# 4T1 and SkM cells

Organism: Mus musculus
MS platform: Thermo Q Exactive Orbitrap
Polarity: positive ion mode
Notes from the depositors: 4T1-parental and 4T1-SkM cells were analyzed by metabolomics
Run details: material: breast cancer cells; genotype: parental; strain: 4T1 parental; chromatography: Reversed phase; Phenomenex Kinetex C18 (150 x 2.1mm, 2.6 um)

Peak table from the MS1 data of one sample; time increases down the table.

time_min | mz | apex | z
0.44 | 146.039 | 1.7e4 | -
0.44 | 179.064 | 1.7e4 | -
0.44 | 112.037 | 1.7e4 | -
0.44 | 191.001 | 1.4e4 | -
0.44 | 86.026 | 2.2e4 | -
0.44 | 119.014 | 1.9e4 | -
0.45 | 200.991 | 2.4e4 | -
0.45 | 130.522 | 2.0e4 | -
0.45 | 172.097 | 1.9e4 | -
0.45 | 109.065 | 1.8e4 | -
0.45 | 267.268 | 1.5e4 | -
0.45 | 152.036 | 1.4e4 | -
0.46 | 152.071 | 2.0e4 | -
0.46 | 106.086 | 2.0e4 | -
0.46 | 392.287 | 1.6e4 | -
0.46 | 89.035 | 1.5e4 | -
0.47 | 128.118 | 2.4e4 | -
0.47 | 81.014 | 2.2e4 | -
0.47 | 113.529 | 1.7e4 | -
0.47 | 173.023 | 1.8e4 | -
0.48 | 103.532 | 1.8e4 | -
0.49 | 188.128 | 2.1e4 | -
0.49 | 119.086 | 1.9e4 | -
0.49 | 297.242 | 1.7e4 | -
0.49 | 253.216 | 1.6e4 | -
0.49 | 237.221 | 1.5e4 | -
0.49 | 101.509 | 1.4e4 | -
0.49 | 107.085 | 1.6e4 | -
0.49 | 164.994 | 1.5e4 | -
0.49 | 169.017 | 1.4e4 | -
0.50 | 110.522 | 2.5e5 | -
0.50 | 129.054 | 2.9e4 | -
0.50 | 115.530 | 2.0e4 | -
0.50 | 117.028 | 1.7e4 | -
0.50 | 135.970 | 1.7e4 | -
0.50 | 117.935 | 1.3e4 | -
0.50 | 113.035 | 3.2e4 | -
0.50 | 100.014 | 2.2e4 | -
0.50 | 126.091 | 2.0e4 | -
0.50 | 159.965 | 1.8e4 | -
